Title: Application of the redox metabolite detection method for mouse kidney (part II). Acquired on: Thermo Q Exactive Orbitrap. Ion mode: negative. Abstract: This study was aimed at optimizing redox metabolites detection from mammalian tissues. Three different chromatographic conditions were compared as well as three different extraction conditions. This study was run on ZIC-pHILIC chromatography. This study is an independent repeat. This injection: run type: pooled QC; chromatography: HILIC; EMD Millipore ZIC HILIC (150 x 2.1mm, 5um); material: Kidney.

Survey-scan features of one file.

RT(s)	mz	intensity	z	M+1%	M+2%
580	192.911	1.0e5	-	-	-
580	331.055	9.9e4	-	-	-
580	435.078	8.9e4	1	28	-
580	200.174	8.3e4	-	-	-
580	360.056	7.8e4	-	-	-
580	169.124	6.2e4	-	-	-
580	348.024	6.2e4	-	-	-
580	515.091	5.0e4	-	-	-
581	316.085	2.2e5	-	-	-
581	147.043	2.2e5	-	-	-
581	152.060	1.7e5	-	-	-
581	315.069	1.2e5	-	-	-
581	265.148	1.2e5	-	-	-
581	335.074	1.0e5	-	-	-
581	155.108	1.0e5	-	-	-
581	353.037	9.7e4	-	-	-
581	227.961	9.5e4	-	-	-
581	574.103	8.1e4	-	-	-
581	206.031	7.2e4	-	-	-
581	172.042	6.5e4	-	-	-
581	223.076	5.6e4	-	-	-
581	131.071	5.5e4	-	-	-
581	266.004	5.0e4	-	-	-
581	285.964	4.9e4	-	-	-
582	560.082	9.9e4	-	-	-
583	195.906	2.8e5	-	-	-
583	405.066	2.5e5	-	-	-
583	426.065	1.3e5	-	-	-
583	184.002	1.2e5	-	-	-
583	246.971	8.3e4	-	-	-
583	130.051	7.8e4	-	-	-
583	193.024	7.3e4	-	-	-
583	184.971	7.2e4	-	-	-
583	157.051	7.1e4	-	-	-
583	107.050	6.3e4	-	-	-
583	235.121	6.1e4	-	-	-
583	112.988	5.9e4	-	-	-
583	243.977	5.3e4	-	-	-
583	114.936	5.3e4	-	-	-
583	546.127	4.9e4	-	-	-
583	285.082	4.8e4	-	-	-
584	369.044	4.8e5	1	14	13
584	201.981	2.8e5	-	-	-
584	451.087	2.0e5	1	15	-
584	390.081	1.5e5	1	18	-
584	423.030	1.2e5	-	-	-
584	107.934	1.2e5	-	-	-
584	146.018	1.1e5	-	-	-
584	388.014	8.7e4	1	34	-
584	396.961	8.2e4	-	-	-
584	292.067	7.3e4	-	-	-
584	150.002	6.9e4	-	-	-
584	620.124	6.1e4	-	-	-
584	399.048	5.0e4	-	-	-
584	116.080	5.0e4	-	-	-
584	126.092	4.7e4	-	-	-
585	260.089	8.3e4	-	-	-
585	361.102	6.8e4	-	-	-
586	236.030	5.2e5	-	-	-
586	313.974	2.8e5	-	-	-
586	161.046	2.2e5	-	-	-
586	429.105	2.1e5	1	13	-
586	320.062	1.8e5	-	-	-
586	525.037	1.7e5	1	31	-
586	100.934	1.5e5	-	-	-
586	240.871	1.1e5	-	-	-
586	318.022	9.3e4	-	-	-
586	276.023	9.2e4	-	-	-
586	580.047	8.8e4	1	36	-
586	270.006	7.8e4	-	-	-
586	221.182	7.4e4	-	-	-
586	127.999	7.1e4	-	-	-
586	96.985	7.0e4	-	-	-
586	247.093	6.8e4	-	-	-
586	236.004	6.8e4	-	-	-
586	239.140	6.8e4	-	-	-
586	317.039	5.9e4	-	-	-
586	360.070	5.5e4	-	-	-
586	278.052	5.4e4	-	-	-
586	390.548	4.6e4	-	-	-
587	96.977	2.3e5	-	-	-
587	397.115	1.9e5	-	-	-
587	116.046	1.9e5	-	-	-
587	351.094	1.4e5	-	-	-
587	329.112	1.2e5	-	-	-
587	323.047	1.2e5	-	-	-
587	311.169	1.1e5	-	-	-
587	133.027	8.7e4	-	-	-
587	156.030	8.1e4	-	-	-
587	297.912	6.9e4	-	-	-
587	224.023	6.9e4	-	-	-
587	218.067	6.4e4	-	-	-
587	547.018	5.8e4	-	-	-
587	308.062	5.7e4	-	-	-
587	334.008	5.6e4	-	-	-
587	347.086	5.4e4	-	-	-
587	288.053	5.1e4	-	-	-
587	215.046	5.1e4	-	-	-
587	244.939	4.8e4	-	-	-
587	339.012	4.7e4	-	-	-
587	313.058	4.7e4	-	-	-
588	369.068	3.2e5	1	11	-
588	93.035	2.5e5	-	-	-
588	216.052	2.3e5	-	-	-
588	482.039	1.7e5	-	-	-
588	320.692	1.5e5	-	-	-
588	155.000	1.1e5	-	-	-
588	391.050	9.4e4	-	-	-
588	217.083	9.0e4	-	-	-
588	155.993	8.0e4	-	-	-
588	142.051	6.3e4	-	-	-
588	125.965	6.2e4	-	-	-
588	340.041	5.9e4	-	-	-
588	122.033	5.3e4	-	-	-
588	125.061	4.7e4	-	-	-
588	366.057	4.7e4	-	-	-
588	111.045	4.6e4	-	-	-
590	324.058	1.2e5	-	-	-
590	251.024	2.4e5	2	24	-
590	143.976	1.5e5	-	-	-
590	137.041	1.2e5	-	-	-
590	237.871	6.9e4	-	-	-
590	223.028	6.6e4	-	-	-
590	250.093	6.6e4	-	-	-
590	169.123	5.8e4	-	-	-
590	168.043	5.3e4	-	-	-
590	228.205	4.8e4	-	-	-
591	287.050	5.2e5	-	-	-
591	320.357	4.2e5	-	-	-
591	88.040	3.6e5	-	-	-
591	231.955	3.6e5	-	-	-
591	114.020	2.2e5	-	-	-
591	122.985	2.2e5	-	-	-
591	386.063	1.9e5	-	-	-
591	160.061	1.6e5	-	-	-
591	152.012	1.5e5	-	-	-
591	337.078	1.2e5	1	25	-
591	315.096	1.1e5	-	-	-
591	408.045	9.6e4	-	-	-
591	183.103	7.1e4	-	-	-
591	229.029	6.1e4	-	-	-
591	482.541	5.9e4	-	-	-
591	95.962	5.4e4	-	-	-
591	227.129	5.0e4	-	-	-
593	304.044	3.4e5	-	-	-
593	205.960	3.1e5	-	-	-
593	134.047	2.9e5	-	-	-
593	194.005	1.7e5	-	-	-
593	132.036	1.5e5	-	-	-
593	354.073	1.4e5	-	-	-
593	174.088	1.2e5	-	-	-
593	278.528	9.7e4	-	-	-
593	963.092	9.7e4	-	-	-
593	257.125	9.0e4	-	-	-
593	309.032	8.3e4	-	-	-
593	167.035	8.0e4	-	-	-
593	196.903	7.8e4	-	-	-
593	397.130	6.8e4	-	-	-
593	271.932	6.2e4	-	-	-
593	169.986	6.0e4	-	-	-
593	320.988	5.7e4	-	-	-
593	118.951	5.7e4	-	-	-
593	359.061	5.6e4	-	-	-
593	220.147	5.5e4	-	-	-
593	305.995	5.5e4	-	-	-
593	343.091	5.5e4	-	-	-
594	446.034	4.7e5	1	20	8
594	300.049	1.4e5	-	-	-
594	187.988	1.1e5	-	-	-
594	207.956	9.8e4	-	-	-
594	348.008	6.7e4	-	-	-
594	110.025	5.7e4	-	-	-
594	199.098	5.7e4	-	-	-
594	142.999	5.7e4	-	-	-
594	259.976	5.6e4	-	-	-
594	232.956	4.7e4	-	-	-
596	347.039	6.2e4	-	-	-
596	321.024	4.7e4	-	-	-
596	78.959	3.2e5	-	-	-
596	326.026	2.8e5	-	-	-
596	290.099	1.9e5	-	-	-
596	346.040	1.4e5	-	-	-
596	248.984	1.3e5	-	-	-
596	218.031	1.2e5	-	-	-
596	284.039	1.1e5	-	-	-
596	131.083	8.9e4	-	-	-
596	199.000	8.3e4	-	-	-
596	226.964	5.8e4	-	-	-
596	210.986	5.7e4	-	-	-
596	274.980	5.6e4	-	-	-
596	227.980	5.4e4	-	-	-
597	343.020	2.7e5	1	11	-
597	99.009	4.9e5	-	-	-
597	381.044	3.0e5	-	-	-
597	272.883	2.9e5	-	-	-
597	365.002	1.2e5	-	-	-
597	364.050	8.2e4	-	-	-
597	426.955	7.1e4	1	34	-
597	169.123	6.6e4	-	-	-
597	232.981	6.6e4	-	-	-
